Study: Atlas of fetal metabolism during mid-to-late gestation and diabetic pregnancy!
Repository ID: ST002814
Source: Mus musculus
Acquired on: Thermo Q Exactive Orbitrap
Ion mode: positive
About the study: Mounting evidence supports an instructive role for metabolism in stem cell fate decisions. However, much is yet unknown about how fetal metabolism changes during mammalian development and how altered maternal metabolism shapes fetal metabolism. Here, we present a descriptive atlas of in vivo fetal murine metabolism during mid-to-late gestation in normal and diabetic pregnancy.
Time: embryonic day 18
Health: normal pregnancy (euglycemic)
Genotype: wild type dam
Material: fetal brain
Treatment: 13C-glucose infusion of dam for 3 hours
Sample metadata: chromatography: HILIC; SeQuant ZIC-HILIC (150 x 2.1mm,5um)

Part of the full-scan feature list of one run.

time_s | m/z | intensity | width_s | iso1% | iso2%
529 | 179.9814 | 3.0e4 | 37 | - | -
529 | 156.0827 | 2.8e4 | 38 | - | -
529 | 423.1805 | 2.7e4 | 100 | - | -
529 | 137.0451 | 2.7e4 | 22 | - | -
529 | 409.1197 | 2.6e4 | 16 | - | -
529 | 209.0583 | 2.4e4 | 34 | - | -
529 | 204.1334 | 2.1e4 | 13 | - | -
533 | 233.1484 | 9.0e4 | 16 | - | -
533 | 205.0340 | 5.4e4 | 34 | - | -
533 | 219.1328 | 4.0e4 | 19 | - | -
533 | 157.0732 | 4.0e4 | 62 | - | -
533 | 262.1379 | 3.7e4 | 22 | - | -
533 | 277.0948 | 3.4e4 | 34 | - | -
533 | 346.0391 | 1.7e4 | 22 | - | -
533 | 317.1525 | 1.3e4 | 19 | - | -
533 | 136.0963 | 1.3e4 | 25 | - | -
533 | 120.9657 | 1.1e4 | 22 | - | -
536 | 335.0718 | 1.1e5 | 22 | - | -
536 | 142.0084 | 7.2e4 | 22 | - | -
536 | 247.1388 | 5.2e4 | 19 | - | -
536 | 465.0758 | 4.4e4 | 19 | - | -
536 | 545.9840 | 3.3e4 | 12 | - | -
536 | 476.0903 | 2.8e4 | 16 | - | -
536 | 156.0554 | 2.4e4 | 31 | - | -
536 | 559.1549 | 2.4e4 | 47 | - | -
539 | 184.1011 | 7.9e4 | 28 | - | -
539 | 233.1119 | 6.8e4 | 19 | - | -
539 | 522.2002 | 6.6e4 | 28 | 21 | -
539 | 543.0721 | 6.4e4 | 15 | - | -
539 | 221.0758 | 5.9e4 | 31 | - | -
539 | 422.9762 | 5.0e4 | 12 | - | -
539 | 248.0863 | 4.9e4 | 22 | - | -
539 | 186.1592 | 3.2e4 | 25 | - | -
539 | 380.1561 | 3.1e4 | 34 | - | -
539 | 214.0135 | 3.0e4 | 63 | - | -
539 | 212.1379 | 2.5e4 | 59 | - | -
539 | 403.0020 | 2.5e4 | 12 | - | -
539 | 329.1548 | 1.7e4 | 28 | - | -
542 | 205.0810 | 1.1e5 | 15 | - | -
542 | 184.0470 | 7.6e4 | 19 | - | -
542 | 212.0724 | 6.8e4 | 22 | - | -
542 | 88.1123 | 5.8e4 | 22 | - | -
542 | 203.0213 | 5.6e4 | 22 | - | -
542 | 158.0804 | 4.6e4 | 123 | - | -
542 | 261.1196 | 4.4e4 | 41 | - | -
542 | 311.0989 | 3.7e4 | 34 | - | -
542 | 308.1504 | 3.2e4 | 28 | - | -
542 | 122.0809 | 2.8e4 | 212 | - | -
542 | 279.6846 | 2.5e4 | 25 | - | -
542 | 212.3411 | 2.2e4 | 117 | - | -
542 | 646.1918 | 2.1e4 | 16 | - | -
542 | 84.0438 | 1.7e4 | 31 | - | -
542 | 89.0711 | 1.5e4 | 63 | - | -
542 | 152.0732 | 1.4e4 | 22 | - | -
545 | 588.0838 | 1.4e5 | 15 | - | -
545 | 188.1749 | 1.2e5 | 160 | - | -
545 | 285.1194 | 1.1e5 | 22 | - | -
545 | 389.1295 | 7.9e4 | 25 | - | -
545 | 203.0845 | 6.8e4 | 19 | - | -
545 | 212.1768 | 5.6e4 | 31 | - | -
545 | 299.9683 | 5.3e4 | 19 | - | -
545 | 706.5087 | 5.2e4 | 44 | - | -
545 | 207.0046 | 4.8e4 | 22 | - | -
545 | 109.0283 | 4.4e4 | 22 | - | -
545 | 244.0652 | 4.1e4 | 25 | - | -
545 | 257.1477 | 4.0e4 | 293 | - | -
545 | 135.0476 | 3.9e4 | 22 | - | -
545 | 379.9339 | 3.5e4 | 19 | - | -
545 | 181.0698 | 3.4e4 | 13 | - | -
545 | 203.1288 | 3.3e4 | 13 | - | -
545 | 424.0359 | 3.2e4 | 28 | - | -
545 | 457.9235 | 3.2e4 | 19 | - | -
545 | 179.0477 | 2.9e4 | 34 | - | -
545 | 171.1370 | 2.9e4 | 41 | - | -
545 | 405.0635 | 2.7e4 | 19 | - | -
545 | 196.0796 | 2.7e4 | 127 | - | -
545 | 157.0964 | 2.7e4 | 130 | - | -
545 | 261.9837 | 2.6e4 | 19 | - | -
545 | 333.0847 | 2.6e4 | 31 | - | -
545 | 301.0686 | 2.5e4 | 25 | - | -
545 | 686.0591 | 2.4e4 | 12 | - | -
545 | 246.1323 | 2.4e4 | 178 | - | -
545 | 301.0150 | 2.3e4 | 25 | - | -
545 | 309.0137 | 2.1e4 | 16 | - | -
545 | 216.0620 | 2.1e4 | 16 | - | -
545 | 203.0321 | 2.0e4 | 12 | - | -
545 | 166.0856 | 1.8e4 | 93 | - | -
545 | 244.0910 | 1.7e4 | 13 | - | -
545 | 172.1091 | 1.6e4 | 32 | - | -
545 | 210.0601 | 1.6e4 | 25 | - | -
545 | 116.0105 | 1.5e4 | 16 | - | -
545 | 182.0805 | 1.5e4 | 31 | - | -
545 | 233.0578 | 1.4e4 | 34 | - | -
545 | 224.1272 | 1.3e4 | 217 | - | -
545 | 405.1973 | 1.3e4 | 31 | - | -
548 | 134.0443 | 1.4e5 | 22 | - | -
548 | 706.0794 | 1.1e5 | 34 | - | -
548 | 706.3662 | 7.0e4 | 37 | - | -
548 | 184.0977 | 5.5e4 | 22 | - | -
548 | 228.1220 | 5.4e4 | 80 | - | -
548 | 386.1441 | 4.5e4 | 13 | - | -
548 | 562.1518 | 4.2e4 | 19 | - | -
548 | 281.0720 | 3.8e4 | 22 | - | -
548 | 132.1014 | 3.7e4 | 127 | - | -
548 | 289.0372 | 3.4e4 | 19 | - | -
548 | 221.0233 | 3.2e4 | 16 | - | -
548 | 705.7930 | 3.2e4 | 31 | - | -
548 | 408.0740 | 3.1e4 | 19 | - | -
548 | 391.0995 | 3.0e4 | 12 | - | -
548 | 469.0472 | 3.0e4 | 19 | - | -
548 | 549.2851 | 3.0e4 | 25 | 90 | -
548 | 706.7953 | 2.9e4 | 28 | - | -
548 | 414.8820 | 2.9e4 | 22 | - | -
548 | 281.0284 | 2.8e4 | 22 | - | -
548 | 285.0917 | 2.7e4 | 28 | - | -
548 | 256.9264 | 2.7e4 | 28 | - | -
548 | 706.6525 | 2.7e4 | 37 | - | -
548 | 304.0581 | 2.5e4 | 16 | - | -
548 | 136.0509 | 2.4e4 | 12 | - | -
548 | 287.0314 | 2.2e4 | 19 | - | -
548 | 481.0776 | 1.9e4 | 22 | - | -
548 | 302.0696 | 1.8e4 | 22 | - | -
548 | 260.0429 | 1.8e4 | 25 | - | -
548 | 291.1105 | 1.8e4 | 38 | - | -
548 | 512.9457 | 1.7e4 | 16 | - | -
548 | 152.0699 | 1.6e4 | 19 | - | -
548 | 284.1324 | 1.6e4 | 25 | - | -
548 | 401.9162 | 1.5e4 | 19 | - | -
548 | 150.0577 | 1.5e4 | 31 | - | -
551 | 194.1167 | 1.3e5 | 310 | - | -
551 | 706.2225 | 1.0e5 | 44 | - | -
551 | 109.0759 | 9.7e4 | 25 | - | -
551 | 308.0740 | 8.3e4 | 25 | 34 | -
551 | 705.9366 | 8.2e4 | 31 | - | -
551 | 617.6947 | 7.4e4 | 44 | 31 | -
551 | 432.0641 | 5.5e4 | 16 | 30 | -
551 | 282.0991 | 4.9e4 | 28 | - | -
551 | 176.9607 | 4.3e4 | 28 | - | -
551 | 249.0453 | 4.2e4 | 19 | - | -
551 | 549.3968 | 3.7e4 | 41 | - | -
551 | 246.0354 | 3.7e4 | 22 | - | -
551 | 398.9917 | 3.6e4 | 25 | - | -
551 | 284.0820 | 3.6e4 | 22 | - | -
551 | 298.9915 | 3.4e4 | 22 | - | -
551 | 308.0321 | 3.0e4 | 31 | - | -
551 | 276.0730 | 2.8e4 | 22 | - | -
551 | 198.0754 | 2.7e4 | 19 | - | -
551 | 278.9083 | 1.9e4 | 22 | - | -
551 | 171.0873 | 1.9e4 | 47 | - | -
551 | 93.0651 | 1.8e4 | 28 | - | -
551 | 521.0640 | 1.8e4 | 13 | - | -
551 | 247.0388 | 1.8e4 | 25 | - | -
551 | 266.0522 | 1.7e4 | 13 | - | -
554 | 212.1046 | 1.5e5 | 75 | - | -
554 | 313.0277 | 1.3e5 | 16 | 27 | 27
554 | 219.0043 | 1.1e5 | 19 | - | -
554 | 237.0146 | 7.8e4 | 19 | - | -
554 | 264.0459 | 7.5e4 | 19 | - | -
554 | 267.0556 | 7.4e4 | 22 | - | -
554 | 353.1322 | 6.6e4 | 22 | - | -
554 | 291.0460 | 6.5e4 | 22 | 30 | -
554 | 276.0457 | 5.6e4 | 16 | - | -
554 | 290.0620 | 4.2e4 | 16 | - | -
554 | 286.0274 | 3.8e4 | 19 | - | -
554 | 277.0489 | 3.7e4 | 16 | - | -
554 | 160.0961 | 3.6e4 | 139 | - | -
554 | 220.0075 | 3.5e4 | 19 | - | -
554 | 265.0492 | 3.3e4 | 13 | - | -
554 | 221.0108 | 2.8e4 | 16 | - | -
554 | 238.0180 | 2.6e4 | 16 | - | -
554 | 222.0141 | 2.4e4 | 16 | - | -
554 | 110.0792 | 2.3e4 | 25 | - | -
554 | 823.5914 | 2.2e4 | 28 | - | -
554 | 255.0251 | 2.0e4 | 13 | - | -
554 | 282.0754 | 1.8e4 | 16 | - | -
554 | 312.1027 | 1.3e4 | 22 | - | -
554 | 358.8739 | 1.2e4 | 16 | - | -
557 | 617.8201 | 1.5e5 | 44 | 74 | -
557 | 231.0099 | 8.9e4 | 25 | - | -
557 | 303.0458 | 4.8e4 | 19 | - | -
557 | 226.0547 | 4.0e4 | 41 | - | -
557 | 212.0523 | 3.8e4 | 91 | - | -
557 | 240.9238 | 3.6e4 | 25 | - | -
557 | 332.0519 | 2.4e4 | 31 | - | -
557 | 321.0562 | 2.3e4 | 19 | - | -
557 | 347.1655 | 2.1e4 | 16 | - | -
557 | 213.0469 | 1.9e4 | 16 | - | -
557 | 317.0412 | 1.9e4 | 13 | - | -
561 | 293.1350 | 1.2e5 | 16 | - | -
561 | 294.1385 | 5.3e4 | 16 | - | -
561 | 346.1229 | 2.8e4 | 25 | - | -
561 | 161.1277 | 2.1e4 | 25 | - | -
561 | 246.9839 | 2.0e4 | 25 | - | -
561 | 289.1127 | 1.9e4 | 41 | - | -
561 | 198.9425 | 1.8e4 | 19 | - | -
561 | 323.0099 | 1.5e4 | 13 | - | -
564 | 589.0412 | 5.4e4 | 16 | - | -
564 | 142.9475 | 4.6e4 | 25 | - | -
564 | 309.1639 | 3.4e4 | 35 | - | -
564 | 198.0267 | 3.0e4 | 16 | - | -
